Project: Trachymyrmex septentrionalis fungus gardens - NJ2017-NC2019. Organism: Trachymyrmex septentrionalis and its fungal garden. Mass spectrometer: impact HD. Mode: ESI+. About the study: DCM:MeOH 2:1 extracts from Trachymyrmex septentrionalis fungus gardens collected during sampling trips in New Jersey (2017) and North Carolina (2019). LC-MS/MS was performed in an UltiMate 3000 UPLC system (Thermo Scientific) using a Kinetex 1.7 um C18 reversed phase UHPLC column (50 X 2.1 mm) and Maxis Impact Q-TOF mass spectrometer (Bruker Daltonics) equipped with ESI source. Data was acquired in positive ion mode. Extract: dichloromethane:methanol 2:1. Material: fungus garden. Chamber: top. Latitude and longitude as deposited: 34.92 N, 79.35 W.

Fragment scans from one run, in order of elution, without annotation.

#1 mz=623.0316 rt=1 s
623.0319:100 540.0038:83 477.9870:31 558.0151:28 475.9904:19 393.9632:17 455.9829:14 415.9679:12 413.9709:11 541.0078:10

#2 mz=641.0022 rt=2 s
602.0238:100 603.0310:33

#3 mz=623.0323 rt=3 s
623.0319:100 540.0038:95 477.9862:34 558.0152:30 393.9640:20 475.9903:20 455.9838:17 413.9719:12 415.9678:12 331.9436:10

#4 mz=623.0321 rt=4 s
623.0317:100 540.0039:88 477.9857:32 558.0159:27 393.9638:18 475.9901:18 455.9831:16 415.9661:12 413.9720:11 331.9452:9

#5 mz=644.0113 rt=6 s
644.0114:100 602.0189:30 317.4855:11 603.0234:7

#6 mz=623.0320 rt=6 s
623.0318:100 540.0045:85 477.9853:31 558.0148:30 393.9642:17 475.9891:17 455.9830:17 413.9720:12 415.9661:9 331.9452:9

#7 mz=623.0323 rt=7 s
623.0315:100 540.0046:90 477.9861:34 558.0162:29 475.9908:21 393.9640:19 455.9828:16 413.9709:14 415.9674:11 541.0072:9

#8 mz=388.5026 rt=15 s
343.0823:100 209.0162:84 205.0508:72 237.0121:71 191.0040:61 255.0252:48 227.0272:31 206.0548:25 172.0308:17 265.9961:17

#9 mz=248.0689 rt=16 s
172.0288:100 141.0078:28 113.9988:26 123.0049:21 126.0003:21 150.0134:19 163.0225:18 98.9469:16 135.0078:15 104.9923:12

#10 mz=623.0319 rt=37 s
623.0318:100 540.0040:87 477.9861:36 558.0153:31 475.9901:23 393.9648:18 455.9820:17 413.9718:14 415.9680:11 541.0079:9

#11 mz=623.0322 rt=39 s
623.0316:100 540.0040:92 477.9851:37 558.0148:34 393.9634:21 455.9836:18 475.9897:18 413.9702:12 331.9442:11 415.9659:11

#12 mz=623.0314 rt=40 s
623.0316:100 540.0043:90 477.9862:34 558.0149:28 393.9638:21 475.9896:20 455.9825:16 413.9717:14 415.9659:12 331.9432:10

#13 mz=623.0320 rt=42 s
623.0319:100 540.0039:90 477.9851:37 558.0150:30 393.9644:20 475.9891:19 455.9828:17 415.9672:13 413.9717:13 331.9444:10

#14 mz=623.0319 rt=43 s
623.0319:100 540.0038:88 477.9861:31 558.0160:28 393.9636:19 475.9903:19 455.9837:18 413.9711:14 415.9659:11 331.9445:11

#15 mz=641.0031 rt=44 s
602.0229:100 603.0281:24 622.0348:20

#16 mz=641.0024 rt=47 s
602.0210:100 603.0268:26 318.4842:18

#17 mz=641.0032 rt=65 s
602.0209:100 603.0293:39

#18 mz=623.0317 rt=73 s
623.0320:100 540.0038:87 477.9861:32 558.0138:27 475.9903:19 393.9640:19 455.9826:16 413.9706:14 331.9441:10 415.9672:10

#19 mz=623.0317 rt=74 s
623.0313:100 540.0039:91 477.9860:36 558.0143:30 475.9898:20 455.9837:20 393.9650:19 413.9706:15 331.9441:12 541.0056:10

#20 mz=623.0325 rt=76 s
623.0320:100 540.0036:90 477.9859:34 558.0149:30 393.9639:20 475.9891:20 455.9826:16 415.9676:13 413.9706:10 331.9449:9

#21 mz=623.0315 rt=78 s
623.0320:100 540.0044:96 477.9860:36 558.0155:33 393.9643:21 475.9903:18 455.9837:17 415.9663:12 413.9713:12 331.9450:11

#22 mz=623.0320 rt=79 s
623.0319:100 540.0037:98 477.9855:33 558.0148:32 475.9896:21 455.9831:18 393.9636:18 413.9711:14 415.9676:12 541.0096:11

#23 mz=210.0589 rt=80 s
105.0056:100 95.0206:14 77.0068:12 106.0097:7 91.0236:6

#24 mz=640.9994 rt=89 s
602.0243:100 622.0331:18 300.4640:18

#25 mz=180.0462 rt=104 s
105.0060:100 77.0069:18 95.0203:13 113.9373:5 106.0092:5

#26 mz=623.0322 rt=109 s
623.0324:100 540.0046:89 477.9858:32 558.0148:27 393.9634:19 475.9892:19 455.9842:18 415.9670:13 413.9708:12 541.0055:10

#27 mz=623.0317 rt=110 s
623.0315:100 540.0040:94 477.9860:36 558.0159:28 475.9883:22 393.9634:19 455.9835:17 415.9675:13 413.9707:13 541.0079:10

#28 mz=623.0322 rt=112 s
623.0314:100 540.0045:88 477.9854:33 558.0159:29 393.9633:20 475.9893:19 455.9836:17 415.9656:12 413.9700:11 541.0057:9

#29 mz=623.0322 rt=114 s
623.0316:100 540.0043:86 477.9859:31 558.0150:26 393.9646:18 475.9900:17 455.9820:16 415.9659:13 413.9700:13 541.0076:8

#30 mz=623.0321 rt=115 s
623.0314:100 540.0040:93 477.9860:33 558.0153:28 393.9632:20 475.9899:19 455.9842:17 413.9728:13 415.9665:12 331.9442:10

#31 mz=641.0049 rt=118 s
602.0223:100 603.0269:27

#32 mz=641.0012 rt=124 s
602.0222:100 640.9946:64

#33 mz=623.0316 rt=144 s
540.0040:100 623.0317:98 477.9848:37 558.0151:32 393.9639:23 475.9903:22 455.9832:18 413.9697:16 415.9664:12 331.9444:11

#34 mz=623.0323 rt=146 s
623.0316:100 540.0040:98 477.9861:38 558.0160:31 393.9634:23 475.9897:22 455.9833:19 413.9713:15 415.9671:14 331.9457:11

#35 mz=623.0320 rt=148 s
623.0314:100 540.0043:94 477.9862:41 558.0156:36 393.9645:25 475.9907:24 455.9839:21 413.9724:15 415.9670:14 331.9443:12

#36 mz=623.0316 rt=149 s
623.0318:100 540.0033:94 477.9852:36 558.0150:29 393.9642:24 475.9899:21 455.9825:19 413.9723:15 415.9674:15 331.9441:11

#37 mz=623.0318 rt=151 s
540.0037:100 623.0314:98 477.9857:39 558.0148:32 475.9895:25 393.9639:24 455.9828:21 415.9666:15 413.9705:14 541.0065:11

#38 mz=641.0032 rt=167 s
602.0220:100 622.0309:14 582.0133:14 641.0041:12

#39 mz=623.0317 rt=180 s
623.0314:100 540.0041:96 477.9853:38 558.0135:31 393.9639:22 475.9908:22 455.9825:19 415.9665:14 413.9708:12 541.0059:11

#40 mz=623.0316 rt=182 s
623.0314:100 540.0040:95 477.9862:36 558.0147:29 475.9898:23 455.9836:21 393.9633:21 413.9707:15 415.9671:14 331.9437:14

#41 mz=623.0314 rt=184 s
623.0312:100 540.0037:98 477.9844:40 558.0149:33 475.9903:24 393.9639:21 455.9831:20 413.9714:16 331.9444:14 415.9660:14

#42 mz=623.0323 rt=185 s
623.0322:100 540.0042:94 477.9860:35 558.0146:30 475.9905:24 393.9634:22 455.9840:21 413.9705:14 415.9667:14 331.9441:13

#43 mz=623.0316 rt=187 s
540.0035:100 623.0314:100 477.9847:40 558.0146:33 393.9634:22 475.9898:22 455.9830:20 415.9669:15 413.9727:14 331.9440:12

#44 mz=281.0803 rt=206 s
223.0703:100 281.0793:56 235.0701:24 224.0749:14 118.0386:7 180.0618:5 105.0042:5

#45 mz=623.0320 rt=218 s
623.0312:100 540.0042:96 477.9859:35 558.0151:29 393.9646:23 475.9902:20 455.9825:19 415.9666:14 413.9712:13 331.9447:10

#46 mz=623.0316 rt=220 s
623.0322:100 540.0042:91 477.9852:39 558.0149:30 475.9909:24 393.9650:22 455.9837:19 413.9709:14 415.9668:14 331.9451:12

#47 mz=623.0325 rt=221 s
540.0042:100 623.0322:100 477.9854:38 558.0153:32 475.9899:24 393.9647:22 455.9835:21 413.9707:16 415.9669:14 331.9436:12

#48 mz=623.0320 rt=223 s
623.0322:100 540.0046:98 477.9850:38 558.0151:32 393.9640:26 475.9895:25 455.9831:20 413.9717:16 331.9441:15 415.9663:12

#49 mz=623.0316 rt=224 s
540.0042:100 623.0317:93 477.9856:37 558.0146:33 393.9631:23 455.9831:22 475.9901:21 331.9451:15 413.9709:14 415.9670:12

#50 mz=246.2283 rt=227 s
246.2282:100 228.2175:17 124.0621:13 102.0630:7 97.0391:5 244.1884:5 123.0913:5

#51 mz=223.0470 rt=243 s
208.9926:100 207.0138:90 190.9816:41 209.9963:14 91.0265:13 164.9646:13 169.0147:12 198.9738:12

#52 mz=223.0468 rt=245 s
208.9941:100 207.0137:85 190.9795:65 209.9958:36 210.9911:33 84.9279:25 169.0182:24 151.0001:23

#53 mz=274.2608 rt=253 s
274.2614:100 256.2485:24 106.0593:14 88.0448:9 102.0635:3

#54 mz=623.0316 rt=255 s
623.0316:100 540.0042:100 477.9851:36 558.0156:35 475.9902:24 393.9645:24 455.9848:19 413.9716:14 415.9669:14 331.9445:14

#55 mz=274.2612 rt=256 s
274.2612:100 256.2501:14 106.0581:8 88.0455:7 230.2330:4 257.2495:2 102.0624:2 212.2203:2

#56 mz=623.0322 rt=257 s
623.0320:100 540.0046:99 477.9858:36 558.0134:31 393.9642:24 475.9901:23 455.9842:21 413.9710:14 331.9447:11 415.9661:11

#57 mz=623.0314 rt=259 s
623.0313:100 540.0045:90 477.9851:37 558.0165:32 393.9641:22 475.9893:21 455.9831:19 415.9663:14 413.9698:11 541.0070:11

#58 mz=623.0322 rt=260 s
623.0312:100 540.0045:93 477.9857:39 558.0160:31 393.9643:25 475.9901:21 455.9830:20 413.9704:14 415.9660:13 331.9449:12

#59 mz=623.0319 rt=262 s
540.0038:100 623.0313:99 477.9854:38 558.0150:33 393.9643:22 475.9907:20 455.9833:18 413.9708:13 415.9660:13 331.9445:13

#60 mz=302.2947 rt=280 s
302.2939:100 88.0454:13 284.2827:12 285.2824:4 245.0924:3
